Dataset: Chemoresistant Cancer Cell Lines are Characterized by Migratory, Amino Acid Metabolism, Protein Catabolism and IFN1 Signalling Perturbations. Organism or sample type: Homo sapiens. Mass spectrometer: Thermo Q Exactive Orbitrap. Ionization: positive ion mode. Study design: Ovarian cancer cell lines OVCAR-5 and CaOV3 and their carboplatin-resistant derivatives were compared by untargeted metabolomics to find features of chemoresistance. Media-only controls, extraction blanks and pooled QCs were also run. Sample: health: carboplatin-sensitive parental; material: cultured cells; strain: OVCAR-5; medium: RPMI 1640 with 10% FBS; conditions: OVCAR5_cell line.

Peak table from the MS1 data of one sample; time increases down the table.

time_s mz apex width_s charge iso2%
372 720.5876 5.6e5 37 - -
373 285.8159 2.9e6 79 - -
373 326.8288 7.3e5 15 - -
373 235.8732 6.5e5 8 - -
375 372.7501 2.7e6 73 - -
375 146.9962 1.2e6 25 - -
375 212.0845 5.8e5 8 - -
377 145.0012 3.0e6 6 - -
378 768.5875 7.0e5 26 - -
379 414.7811 3.4e6 90 - -
383 144.9617 3.3e6 17 - -
383 146.9599 1.4e6 21 - -
383 233.9595 6.5e5 5 - -
385 147.0287 6.7e5 54 - -
386 145.0007 3.2e6 5 - -
386 146.9682 1.1e6 19 - -
387 374.7484 2.0e6 70 - -
388 146.9854 2.1e6 6 - -
388 168.0688 8.3e5 24 - -
389 146.9644 7.4e5 7 - -
390 144.9347 9.0e5 22 - -
390 147.0000 8.7e5 15 - -
390 748.6114 6.4e5 25 - -
390 596.6437 5.6e5 13 - -
391 145.0297 9.0e5 31 - -
392 507.7099 8.0e5 62 - -
395 144.9708 2.3e6 36 - -
395 288.2532 2.1e6 56 - -
395 370.7527 1.6e6 82 - -
395 701.5544 5.5e5 28 - -
396 419.7730 1.0e6 75 - -
396 168.0689 7.8e5 18 - -
396 324.8060 6.7e5 8 - -
398 592.6460 8.4e5 27 - -
399 376.7479 7.6e5 47 - -
400 505.7122 1.5e6 58 - -
400 597.6388 1.4e6 44 - -
400 232.1907 8.8e5 31 - -
400 418.7769 7.6e5 50 - -
400 744.5906 6.7e5 19 - -
401 309.1266 3.3e6 67 - -
401 144.9582 9.1e5 6 - -
401 596.6427 5.8e5 10 - -
402 684.5719 2.2e6 40 - -
403 329.8455 6.0e5 7 - -
404 223.0965 6.1e5 18 - -
405 501.7153 9.2e5 40 - -
405 241.1546 7.1e5 36 - -
406 383.2174 1.6e6 51 - -
406 461.6841 1.1e6 28 - -
406 769.5069 9.5e5 21 - -
406 704.5770 5.8e5 36 - -
407 400.2439 2.3e6 56 - -
407 310.1299 7.2e5 36 - -
408 589.6455 2.5e6 42 - -
408 331.2540 9.5e5 17 - -
408 276.1957 2.1e6 57 - -
408 257.1496 1.8e6 51 - -
408 508.7062 1.6e6 56 - -
408 686.5694 1.1e6 27 - -
408 146.9683 7.3e5 5 - -
408 336.1808 7.3e5 28 - -
409 774.6351 9.3e5 41 - -
409 864.4334 7.3e5 15 - -
412 771.5056 1.5e6 27 - -
412 594.6439 1.1e6 11 - -
412 775.5015 8.9e5 31 - -
414 682.5733 3.0e6 39 1 -
414 503.7140 1.7e6 55 - -
414 463.6825 1.0e6 48 - -
414 482.3602 7.5e5 10 - -
414 342.2658 6.4e5 12 - -
415 680.5719 2.4e6 30 - -
415 351.2501 2.2e6 10 - -
415 195.1229 1.7e6 18 - -
415 498.4014 1.6e6 11 1 -
415 695.1282 9.7e5 13 - -
416 773.5043 1.6e6 16 - -
416 616.3452 1.1e6 13 - -
416 216.1592 7.3e5 11 - -
417 724.5697 1.4e6 10 1 -
417 113.3347 1.3e6 12 - -
417 509.9880 1.0e6 6 - -
417 862.4344 8.4e5 13 - -
417 515.2658 8.4e5 14 - -
417 860.4375 7.1e5 18 - -
418 351.7519 1.5e6 11 - -
418 464.3350 1.2e6 9 - -
418 302.3055 1.1e6 10 - -
418 272.2330 2.2e6 7 - -
418 599.3194 1.7e6 10 - -
418 330.1234 1.1e6 7 - -
419 682.5183 3.0e6 12 - -
419 100.1123 1.9e6 9 - -
419 316.2849 1.4e6 10 - -
420 209.1648 3.5e6 6 - -
420 461.8576 2.5e6 9 2 -
420 267.1453 2.1e6 5 - -
420 338.1167 1.9e6 5 - -
420 421.0546 1.5e6 5 - -
420 232.1177 1.0e6 5 - -
420 322.8671 9.4e5 5 - -
420 100.1092 7.5e5 10 - -
420 258.2428 6.1e5 5 - -
421 332.3309 3.5e6 8 - -
421 130.0864 3.4e6 5 - -
421 325.1220 2.9e6 5 - -
421 356.2547 2.3e6 4 - -
421 217.1076 2.2e6 5 - -
421 239.1390 2.1e6 19 - -
421 218.2116 1.9e6 11 - -
421 226.1077 1.6e6 4 - -
422 372.2496 3.4e6 3 - -
422 91.0543 2.9e6 4 - -
422 190.1076 2.9e6 3 - -
422 146.0599 2.4e6 3 - -
422 371.2652 2.3e6 4 - -
422 235.1180 2.1e6 4 - -
422 526.3737 2.0e6 4 - -
422 186.1127 1.5e6 5 - -
422 237.1346 1.4e6 5 - -
422 380.1733 1.4e6 5 - -
422 247.1079 1.3e6 5 - -
422 277.1181 1.1e6 4 - -
422 172.0969 1.1e6 5 - -
422 224.0918 7.0e5 4 - -
422 152.0706 5.8e5 9 - -
423 599.4015 3.1e6 64 - -
423 105.0336 2.9e6 4 - -
423 160.0969 2.6e6 5 - -
423 184.0970 2.5e6 10 - -
423 124.0524 2.0e6 4 - -
423 168.0897 2.0e6 5 - -
423 118.0653 1.9e6 4 - -
423 228.0981 1.6e6 4 - -
423 383.1497 1.6e6 5 - -
423 413.1047 1.3e6 5 - -
425 509.1853 3.5e6 6 1 -
425 180.0901 2.2e6 5 - -
425 248.1755 1.9e6 17 - -
425 206.0485 1.0e6 11 - -
425 305.3032 9.6e5 5 - -
425 85.0281 6.9e5 8 - -
425 149.0410 6.0e5 5 - -
426 131.0163 1.7e6 8 - -
426 318.3003 1.1e6 20 - -
426 762.5901 7.0e5 23 - -
426 290.1021 6.7e5 4 - -
428 747.6087 1.2e6 26 - -
428 145.0301 1.0e6 12 - -
428 718.5727 9.3e5 7 1 -
428 112.0870 3.1e6 7 - -
428 180.0448 1.9e6 16 - -
428 144.9598 1.2e6 7 - -
428 146.0813 1.1e6 14 - -
428 119.0898 6.3e5 10 - -
428 178.0535 5.8e5 5 - -
429 144.9727 2.5e6 19 - -
429 250.0936 7.7e5 9 - -
429 146.9336 6.5e5 24 - -
431 130.0322 1.1e6 14 - -
431 249.1850 6.5e5 11 - -
431 733.5557 6.3e5 13 - -
432 579.9701 1.8e6 15 - -
432 581.9675 1.6e6 20 - -
432 149.0233 1.0e6 40 - -
433 127.0390 3.1e6 17 - -
433 229.1180 6.6e5 7 - -
433 774.6350 6.3e5 23 - -
433 759.5710 5.7e5 13 - -
434 85.0285 9.1e5 8 - -
434 368.1387 7.7e5 22 - -
435 144.9632 2.9e6 6 - -
435 144.9978 2.9e6 10 - -
435 145.0037 1.5e6 5 - -
435 621.9856 1.3e6 21 1 -
435 518.0435 9.7e5 16 - -
435 789.6162 5.8e5 14 - -
435 349.2645 5.5e5 5 - -
436 304.2998 2.7e6 46 - -
436 171.1490 7.6e5 5 - -
437 478.1080 2.0e6 15 - -
437 160.0427 1.6e6 23 - -
437 517.0399 1.1e6 14 - -
437 113.0710 7.1e5 28 - -
437 217.1071 6.0e5 26 - -
437 698.5431 5.9e5 6 - -
438 300.2043 1.2e6 20 - -
438 200.0375 7.2e5 5 - -
438 580.9688 5.6e5 10 - -
438 520.0411 7.7e5 12 - -
438 623.9860 5.7e5 7 - -
439 619.9872 1.5e6 21 1 -
439 600.4046 1.3e6 60 - -
439 519.0399 7.6e5 14 - -
439 684.5713 7.6e5 9 - -
439 336.1806 6.9e5 35 - -
440 412.7829 1.4e6 42 - -
441 277.2290 5.6e5 5 - -
442 174.0584 1.6e6 20 - -
